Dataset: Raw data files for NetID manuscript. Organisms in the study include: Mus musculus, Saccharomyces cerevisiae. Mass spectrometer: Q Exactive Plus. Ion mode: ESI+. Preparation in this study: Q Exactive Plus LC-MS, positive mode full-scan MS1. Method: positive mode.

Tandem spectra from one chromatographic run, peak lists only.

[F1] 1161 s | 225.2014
pic 56.0498 / 11
pic 57.0701 / 8
pic 61.0592 / 20
pic 67.0543 / 12
pic 69.0335 / 10
pic 74.0785 / 100
pic 81.0699 / 14
pic 83.0855 / 8
pic 86.0600 / 11
pic 89.0975 / 16
pic 95.0855 / 10
pic 96.9951 / 22
pic 104.0705 / 24
pic 105.0335 / 8
pic 105.0698 / 8
pic 109.1012 / 10
pic 115.0057 / 9
pic 117.1036 / 9
pic 121.0873 / 18
pic 122.9841 / 14
pic 135.0804 / 13
pic 164.0670 / 10
pic 164.1125 / 8
pic 174.9724 / 22
pic 176.9691 / 39
pic 180.1018 / 8
pic 182.0778 / 10
pic 200.9686 / 9

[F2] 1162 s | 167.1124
pic 67.0543 / 25
pic 69.0335 / 47
pic 71.0491 / 27
pic 79.0542 / 47
pic 81.0447 / 88
pic 81.0699 / 54
pic 91.0542 / 21
pic 93.0699 / 60
pic 95.0491 / 22
pic 95.0855 / 25
pic 96.9952 / 43
pic 97.0648 / 31
pic 107.0603 / 23
pic 107.0855 / 100
pic 109.0648 / 50
pic 119.0896 / 43
pic 121.0165 / 88
pic 121.0648 / 36
pic 121.0760 / 63
pic 121.1012 / 59
pic 122.0712 / 61
pic 125.0709 / 34
pic 139.0270 / 43
pic 139.0973 / 46
pic 149.0233 / 29
pic 149.0264 / 88
pic 149.0709 / 49
pic 149.0961 / 26

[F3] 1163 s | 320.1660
pic 55.0545 / 4
pic 69.0698 / 4
pic 70.9630 / 5
pic 74.0786 / 5
pic 78.0283 / 10
pic 80.0240 / 40
pic 81.0699 / 17
pic 83.0855 / 11
pic 84.0808 / 9
pic 88.0578 / 22
pic 89.0975 / 3
pic 91.9957 / 4
pic 93.0699 / 11
pic 96.9952 / 15
pic 104.0705 / 3
pic 109.0648 / 26
pic 122.0256 / 10
pic 122.0812 / 4
pic 126.0913 / 14
pic 127.0753 / 11
pic 135.0666 / 5
pic 137.0599 / 9
pic 141.0784 / 12
pic 150.0480 / 4
pic 154.0862 / 100
pic 155.0701 / 3
pic 174.9726 / 11
pic 182.0811 / 8

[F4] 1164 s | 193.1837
pic 61.0754 / 100
pic 67.0543 / 19
pic 72.0710 / 21
pic 72.0808 / 59
pic 73.0841 / 27
pic 74.0786 / 22
pic 81.0699 / 24
pic 83.0603 / 49
pic 87.0909 / 19
pic 88.0757 / 21
pic 88.0942 / 76
pic 89.0975 / 96
pic 91.0542 / 30
pic 95.0603 / 20
pic 95.0855 / 24
pic 105.0699 / 31
pic 107.0855 / 25
pic 109.0648 / 25
pic 113.0805 / 28
pic 115.0543 / 21
pic 119.0856 / 31
pic 128.0995 / 27
pic 133.1011 / 23
pic 134.0811 / 88
pic 147.1167 / 19
pic 148.0868 / 23
pic 157.0978 / 29
pic 174.9724 / 58

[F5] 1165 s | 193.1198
pic 60.0720 / 29
pic 61.0754 / 80
pic 69.0699 / 26
pic 72.0807 / 71
pic 73.0841 / 37
pic 74.0785 / 29
pic 81.0699 / 21
pic 83.0603 / 70
pic 86.0600 / 18
pic 88.0942 / 83
pic 89.0975 / 100
pic 91.0542 / 32
pic 93.0698 / 20
pic 95.0604 / 33
pic 95.0855 / 28
pic 105.0699 / 36
pic 107.0855 / 26
pic 111.0552 / 23
pic 113.0805 / 27
pic 116.0704 / 23
pic 119.0855 / 35
pic 128.0994 / 43
pic 133.1011 / 28
pic 134.0811 / 90
pic 147.1167 / 20
pic 148.0868 / 19
pic 157.0977 / 30
pic 174.9724 / 79

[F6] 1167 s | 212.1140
pic 55.0545 / 26
pic 72.0808 / 41
pic 81.0699 / 25
pic 82.0650 / 13
pic 83.0855 / 23
pic 84.0444 / 16
pic 88.0578 / 26
pic 89.0975 / 83
pic 90.0913 / 21
pic 91.0542 / 100
pic 93.0699 / 28
pic 95.0855 / 25
pic 96.0443 / 15
pic 96.9952 / 16
pic 107.0855 / 17
pic 108.0807 / 100
pic 109.0647 / 19
pic 120.0808 / 14
pic 123.0805 / 18
pic 124.1121 / 25
pic 126.0913 / 73
pic 127.0753 / 17
pic 130.1227 / 41
pic 136.0756 / 21
pic 145.0784 / 17
pic 152.1069 / 22
pic 154.0861 / 99
pic 166.0863 / 19

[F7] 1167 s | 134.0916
pic 58.0654 / 1
pic 59.0598 / 2
pic 59.0679 / 4
pic 66.0339 / 2
pic 70.0652 / 3
pic 71.0551 / 3
pic 72.0808 / 8
pic 79.0542 / 7
pic 80.0494 / 12
pic 81.0699 / 36
pic 85.0662 / 2
pic 86.0964 / 100
pic 87.0545 / 25
pic 87.0738 / 22
pic 87.0819 / 32
pic 88.0578 / 11
pic 88.0757 / 2
pic 88.0942 / 2
pic 90.0913 / 3
pic 93.0447 / 11
pic 96.0111 / 2
pic 98.0965 / 2
pic 105.0925 / 4
pic 106.0651 / 6
pic 106.0732 / 2
pic 107.0603 / 24
pic 116.0801 / 4
pic 116.1070 / 9

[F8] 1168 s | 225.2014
pic 55.0545 / 7
pic 56.0498 / 7
pic 61.0592 / 26
pic 74.0785 / 100
pic 81.0699 / 9
pic 83.0855 / 7
pic 84.0807 / 8
pic 86.0600 / 6
pic 89.0975 / 9
pic 93.0698 / 8
pic 95.0855 / 13
pic 96.9952 / 20
pic 104.0705 / 14
pic 105.0334 / 9
pic 107.0855 / 6
pic 109.1012 / 6
pic 115.0056 / 6
pic 121.0873 / 16
pic 135.0804 / 12
pic 137.0961 / 6
pic 164.0671 / 7
pic 164.1124 / 6
pic 174.9724 / 15
pic 176.9691 / 40
pic 181.1389 / 6
pic 182.0778 / 7
pic 200.9687 / 10
pic 201.9685 / 7

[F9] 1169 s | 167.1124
pic 67.0543 / 26
pic 69.0335 / 35
pic 69.0699 / 33
pic 71.0491 / 30
pic 79.0542 / 47
pic 81.0447 / 89
pic 81.0698 / 49
pic 93.0698 / 65
pic 95.0603 / 22
pic 95.0855 / 25
pic 96.9951 / 36
pic 107.0854 / 96
pic 109.0648 / 52
pic 119.0896 / 31
pic 121.0164 / 67
pic 121.0648 / 32
pic 121.0759 / 81
pic 121.1011 / 53
pic 122.0712 / 63
pic 125.0708 / 30
pic 139.0269 / 46
pic 139.0865 / 21
pic 139.0971 / 49
pic 149.0234 / 34
pic 149.0265 / 100
pic 149.0708 / 63
pic 149.0814 / 29
pic 149.0959 / 30

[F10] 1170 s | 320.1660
pic 58.0653 / 3
pic 62.9976 / 3
pic 70.9632 / 4
pic 74.0786 / 5
pic 78.0283 / 12
pic 80.0240 / 37
pic 81.0699 / 23
pic 83.0855 / 12
pic 84.0807 / 10
pic 88.0578 / 29
pic 96.9951 / 18
pic 104.0706 / 5
pic 108.0806 / 4
pic 109.0648 / 32
pic 111.0803 / 4
pic 115.0057 / 5
pic 121.1011 / 3
pic 122.0256 / 10
pic 126.0912 / 12
pic 127.0752 / 5
pic 135.0666 / 9
pic 137.0596 / 13
pic 141.0784 / 18
pic 148.0522 / 4
pic 150.0478 / 3
pic 154.0862 / 100
pic 174.9724 / 18
pic 182.0810 / 13

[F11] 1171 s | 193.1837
pic 61.0754 / 50
pic 67.0543 / 22
pic 72.0808 / 64
pic 73.0841 / 42
pic 74.0786 / 24
pic 81.0699 / 33
pic 83.0603 / 71
pic 88.0941 / 65
pic 89.0975 / 62
pic 91.0542 / 35
pic 93.0699 / 25
pic 95.0603 / 29
pic 95.0855 / 34
pic 96.9952 / 22
pic 105.0699 / 32
pic 107.0855 / 23
pic 113.0805 / 27
pic 113.0894 / 22
pic 116.0704 / 24
pic 119.0855 / 35
pic 128.0995 / 42
pic 133.1012 / 29
pic 134.0811 / 88
pic 135.0804 / 26
pic 147.1168 / 26
pic 148.0869 / 24
pic 157.0977 / 29
pic 174.9723 / 100

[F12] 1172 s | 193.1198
pic 61.0754 / 57
pic 69.0699 / 28
pic 72.0808 / 74
pic 73.0841 / 37
pic 74.0785 / 25
pic 79.0543 / 21
pic 81.0699 / 37
pic 83.0603 / 63
pic 88.0757 / 21
pic 88.0942 / 63
pic 89.0975 / 47
pic 91.0542 / 25
pic 93.0699 / 32
pic 95.0603 / 23
pic 95.0855 / 42
pic 105.0699 / 38
pic 107.0855 / 29
pic 109.1012 / 23
pic 113.0805 / 29
pic 115.0542 / 27
pic 119.0855 / 41
pic 128.0994 / 43
pic 133.1012 / 24
pic 134.0811 / 100
pic 135.0804 / 24
pic 147.1168 / 22
pic 157.0978 / 29
pic 174.9724 / 95
